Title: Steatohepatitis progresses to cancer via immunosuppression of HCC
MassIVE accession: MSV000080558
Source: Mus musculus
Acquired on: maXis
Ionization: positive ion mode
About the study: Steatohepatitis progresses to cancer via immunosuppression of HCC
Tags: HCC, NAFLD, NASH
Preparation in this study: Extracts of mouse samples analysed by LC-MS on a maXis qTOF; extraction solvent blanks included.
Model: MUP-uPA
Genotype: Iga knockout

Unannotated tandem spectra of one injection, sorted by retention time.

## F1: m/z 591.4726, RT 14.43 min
307.2593: 4%
357.7919: 3%
420.8664: 5%
571.4833: 4%
588.4147: 4%
588.5062: 33%
589.3895: 7%
589.4639: 15%
589.5189: 42%
591.4728: 100%

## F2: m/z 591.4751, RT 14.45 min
160.9706: 4%
226.9436: 5%
420.8766: 5%
543.4683: 7%
571.4934: 5%
588.4997: 49%
589.3676: 6%
589.4481: 13%
589.5141: 49%
591.4718: 100%

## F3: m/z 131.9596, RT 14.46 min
98.9463: 7%
105.8665: 10%
106.0109: 7%
120.9633: 7%
121.9642: 100%
123.9592: 12%
127.9899: 6%
131.9595: 12%

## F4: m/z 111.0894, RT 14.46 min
78.9957: 4%
83.9911: 4%
88.0015: 29%
97.0078: 100%
98.0044: 8%
100.0111: 19%
106.0129: 20%
107.0100: 8%
109.0183: 23%
111.0881: 16%

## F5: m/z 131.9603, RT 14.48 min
90.9744: 5%
111.0243: 6%
121.9649: 100%
122.9597: 5%
123.9642: 7%
131.9621: 14%

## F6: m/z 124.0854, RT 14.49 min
83.0595: 1%
121.9604: 1%
124.0858: 100%

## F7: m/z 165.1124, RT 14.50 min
119.9725: 18%
120.0777: 9%
124.0859: 38%
129.9723: 10%
149.0835: 13%
165.1116: 100%

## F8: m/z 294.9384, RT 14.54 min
90.9731: 60%
91.9775: 6%
137.1031: 10%
148.0836: 6%
158.9628: 78%
161.9604: 11%
164.9244: 10%
216.1280: 9%
226.9512: 100%
293.1330: 11%

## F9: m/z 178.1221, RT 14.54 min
91.0501: 5%
104.9901: 5%
117.0688: 3%
119.0463: 23%
132.0521: 7%
137.0718: 6%
153.9327: 7%
178.1203: 100%

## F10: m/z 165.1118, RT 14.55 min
80.9455: 6%
82.9451: 7%
96.9182: 16%
124.0852: 44%
125.0827: 20%
138.0891: 11%
138.1096: 6%
148.0885: 17%
149.0919: 12%
165.1082: 100%

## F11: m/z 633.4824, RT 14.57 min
90.9756: 8%
101.0681: 8%
226.9513: 10%
227.0943: 7%
324.2070: 12%
362.9265: 5%
430.9128: 12%
565.4536: 6%
631.5343: 7%
633.4819: 100%

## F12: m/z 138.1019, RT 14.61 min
122.0801: 15%
138.1018: 100%

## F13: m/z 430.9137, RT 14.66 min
90.9725: 21%
158.9619: 24%
184.8864: 13%
226.9240: 18%
226.9494: 100%
227.9544: 8%
306.8867: 10%
362.9258: 17%
365.0645: 8%
429.3126: 14%

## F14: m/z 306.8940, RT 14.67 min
90.9751: 100%
91.0478: 23%
165.1658: 16%
210.8729: 16%
213.2400: 26%
236.8997: 13%
238.9127: 22%
260.8799: 14%
268.0621: 15%
305.2984: 69%

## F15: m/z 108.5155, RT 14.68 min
77.8875: 24%
77.9944: 56%
85.0036: 20%
87.0029: 100%
93.9680: 24%
95.9963: 24%
98.0082: 43%
99.9483: 18%
105.0141: 18%
106.0164: 22%

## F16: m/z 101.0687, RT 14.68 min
74.9356: 2%
76.9256: 3%
79.9979: 6%
88.9705: 5%
88.9994: 33%
90.9987: 3%
97.0071: 4%
98.0059: 39%
101.0679: 100%

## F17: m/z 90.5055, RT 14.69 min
77.9969: 11%
78.9998: 12%
79.9957: 3%
82.9956: 3%
83.9941: 4%
87.0019: 100%
87.0631: 2%
88.0018: 55%
89.0008: 5%

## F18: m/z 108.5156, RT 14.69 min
76.9994: 11%
77.9951: 25%
86.0032: 19%
87.0018: 100%
95.0122: 8%
96.0071: 47%
97.0081: 7%
98.0125: 49%
99.9438: 7%
105.0112: 15%

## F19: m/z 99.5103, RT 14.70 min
77.9972: 5%
78.9934: 10%
87.0009: 63%
88.0014: 50%
89.0013: 19%
90.9458: 6%
93.0005: 4%
96.0079: 83%
97.0078: 100%
98.0050: 46%

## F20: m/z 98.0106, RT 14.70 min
74.9930: 13%
77.9946: 22%
78.9938: 13%
86.0069: 12%
86.9998: 79%
88.0012: 100%
92.9411: 10%
96.0061: 74%
98.0098: 50%

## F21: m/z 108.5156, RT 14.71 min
77.9955: 6%
78.0250: 4%
86.0020: 14%
87.0018: 100%
96.0082: 33%
97.0086: 7%
98.0116: 18%
98.9463: 5%
100.0106: 4%
105.0104: 6%

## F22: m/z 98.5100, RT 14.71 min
77.9960: 8%
78.9970: 15%
87.0000: 100%
88.0007: 24%
90.9429: 11%
92.9456: 6%
96.0072: 91%
97.0075: 90%

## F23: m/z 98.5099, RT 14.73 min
77.9964: 9%
78.0956: 3%
86.0032: 6%
86.1098: 4%
87.0017: 100%
87.0473: 4%
88.0001: 21%
95.0070: 4%
96.0071: 58%
97.0086: 23%

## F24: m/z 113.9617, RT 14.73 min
90.9449: 42%
90.9980: 15%
91.9976: 6%
99.0060: 9%
100.0020: 7%
100.9421: 10%
102.0076: 8%
108.9573: 8%
111.0117: 5%
113.9618: 100%

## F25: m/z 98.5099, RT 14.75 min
77.9959: 8%
86.0037: 11%
87.0009: 79%
88.0011: 13%
91.0061: 4%
95.0202: 6%
95.0779: 5%
96.0073: 100%
97.0075: 16%

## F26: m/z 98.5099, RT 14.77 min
77.9959: 27%
87.0023: 100%
88.0004: 6%
88.0174: 3%
89.0127: 6%
90.9457: 8%
95.0116: 7%
95.9792: 4%
96.0071: 85%
97.0094: 18%

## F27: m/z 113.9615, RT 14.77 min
89.9978: 3%
90.9455: 42%
91.0000: 3%
99.0037: 4%
100.9417: 12%
103.0067: 4%
108.9560: 7%
110.0120: 4%
111.0151: 4%
113.9616: 100%

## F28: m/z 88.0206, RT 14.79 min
76.9953: 16%
77.9959: 35%
86.0034: 100%

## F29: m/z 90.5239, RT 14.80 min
77.9954: 14%
79.0156: 3%
87.0018: 100%
88.0032: 3%
88.0191: 2%

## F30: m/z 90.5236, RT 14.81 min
77.9964: 14%
79.0148: 3%
87.0016: 100%
88.0006: 4%
88.0202: 4%

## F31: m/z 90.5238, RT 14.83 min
77.9961: 8%
87.0016: 100%
88.0202: 3%

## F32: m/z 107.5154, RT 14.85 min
84.0124: 53%
84.0388: 19%
85.0118: 20%
86.0066: 69%
87.0010: 15%
93.0193: 100%
95.0098: 24%
96.0021: 26%
97.9490: 24%
105.0105: 23%

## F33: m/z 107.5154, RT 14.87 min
75.0041: 9%
82.9773: 10%
84.0129: 8%
86.0041: 53%
86.1002: 6%
87.0007: 11%
93.0180: 100%
95.0086: 38%
97.9833: 7%
98.0058: 11%

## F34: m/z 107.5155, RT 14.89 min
76.9979: 14%
84.0129: 14%
85.0024: 16%
86.0043: 100%
93.0193: 35%
95.0090: 44%
95.0288: 24%
97.9504: 37%
98.0137: 10%
99.0131: 17%

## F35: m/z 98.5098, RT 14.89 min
77.9953: 5%
82.9940: 2%
86.0026: 6%
87.0012: 100%
89.0159: 3%
89.9595: 4%
90.9446: 8%
95.0093: 6%
96.0074: 75%
97.0061: 3%

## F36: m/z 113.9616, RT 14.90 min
76.9980: 1%
84.9559: 1%
90.9451: 40%
99.0101: 1%
100.9405: 12%
102.0082: 3%
108.0091: 2%
108.9562: 8%
111.0201: 1%
113.9616: 100%

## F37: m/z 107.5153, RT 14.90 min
75.0058: 26%
84.0152: 47%
85.0094: 8%
86.0037: 69%
87.0005: 100%
93.0193: 63%
95.0078: 41%
96.0091: 53%
102.0241: 22%

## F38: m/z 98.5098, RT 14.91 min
77.9954: 6%
86.0010: 2%
87.0016: 100%
90.9477: 3%
96.0071: 79%

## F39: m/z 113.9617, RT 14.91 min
90.9452: 31%
90.9975: 2%
99.0048: 1%
100.0293: 1%
100.9403: 10%
102.0076: 2%
103.0070: 1%
108.9573: 1%
111.9707: 2%
113.9615: 100%

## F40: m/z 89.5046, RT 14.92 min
76.9995: 3%
77.9961: 14%
82.9944: 3%
86.0041: 13%
87.0017: 100%

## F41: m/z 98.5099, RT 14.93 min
77.9960: 16%
86.0061: 6%
86.0230: 2%
87.0014: 83%
88.0041: 4%
90.0043: 2%
90.9449: 7%
95.0130: 4%
96.0074: 100%

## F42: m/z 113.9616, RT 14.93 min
90.9451: 28%
97.9671: 1%
98.0196: 1%
100.9398: 6%
102.0078: 2%
102.9451: 1%
108.0134: 1%
108.9562: 5%
111.0154: 1%
113.9616: 100%

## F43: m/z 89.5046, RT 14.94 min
77.9963: 8%
82.9957: 3%
86.0047: 12%
87.0021: 100%

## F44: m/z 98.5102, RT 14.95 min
77.9965: 13%
86.0039: 4%
87.0017: 100%
88.0015: 3%
90.9460: 4%
95.0102: 2%
96.0070: 36%
97.0085: 5%

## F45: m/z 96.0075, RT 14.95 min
76.9994: 8%
77.0337: 4%
77.9956: 7%
82.9812: 5%
85.0041: 8%
86.0053: 15%
87.0017: 100%
87.0480: 4%
90.9446: 10%
96.0075: 58%

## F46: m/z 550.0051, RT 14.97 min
115.9572: 15%
133.9662: 6%
247.9328: 7%
470.9891: 6%
517.9983: 6%
525.9974: 6%
526.5053: 9%
526.9930: 100%
527.4953: 21%
527.9928: 7%

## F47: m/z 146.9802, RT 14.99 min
84.9537: 15%
113.9590: 12%
121.9635: 100%
122.0176: 15%
122.9671: 17%
123.9631: 93%
130.0850: 20%
136.9484: 13%
140.9503: 13%
141.0124: 21%

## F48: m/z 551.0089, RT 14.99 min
115.9586: 30%
133.9659: 15%
247.9326: 20%
250.9146: 7%
259.9337: 7%
321.9297: 6%
526.9926: 100%
527.4939: 28%
527.9921: 15%
536.9987: 11%

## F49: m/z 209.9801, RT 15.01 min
84.9583: 100%
95.0839: 17%
125.9854: 38%
143.9944: 31%
149.0562: 13%
159.9742: 14%
160.9708: 13%
176.0058: 13%
184.9705: 16%
188.9243: 17%

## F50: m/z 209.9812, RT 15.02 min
84.9569: 100%
89.9283: 13%
90.9067: 19%
98.9788: 17%
100.9408: 17%
125.9869: 41%
140.0744: 15%
142.0307: 17%
183.0186: 14%
206.9272: 15%

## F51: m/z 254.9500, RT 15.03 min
130.9583: 14%
132.9556: 18%
150.9699: 22%
155.9731: 30%
183.9169: 13%
191.9693: 55%
192.9769: 18%
209.9838: 28%
213.9742: 13%
214.9879: 100%
